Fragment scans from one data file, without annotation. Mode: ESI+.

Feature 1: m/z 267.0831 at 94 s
strong (>30%): 102.116 102.123 102.129 102.136 111.038 111.044 111.051
medium (5-30%): 95.043 99.065 192.017

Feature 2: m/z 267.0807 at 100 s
strong (>30%): 95.049 102.123 111.038
medium (5-30%): 95.043 95.055 119.082 123.044 135.082 165.076 180.082

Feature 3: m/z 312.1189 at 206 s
strong (>30%): 102.129 107.052 115.055 117.073 133.060 137.060 143.050 162.055 177.052 240.072

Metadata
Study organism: Fungi
MS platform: micrOTOF
Preparation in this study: Crude extracts of fungal pure cultures analysed by UPLC-HR-ESI-MS/MS on a micrOTOF instrument.
Run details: material: crude extract of pure culture; setting: root endosphere of plants, Europe; method: UPLC-HR-ESI-MS/MS micrOTOF
Title: Metabolomics-based chemotaxonomy of root endophytic fungi - UPLC-HR-ESI-MS/MS dataset
MassIVE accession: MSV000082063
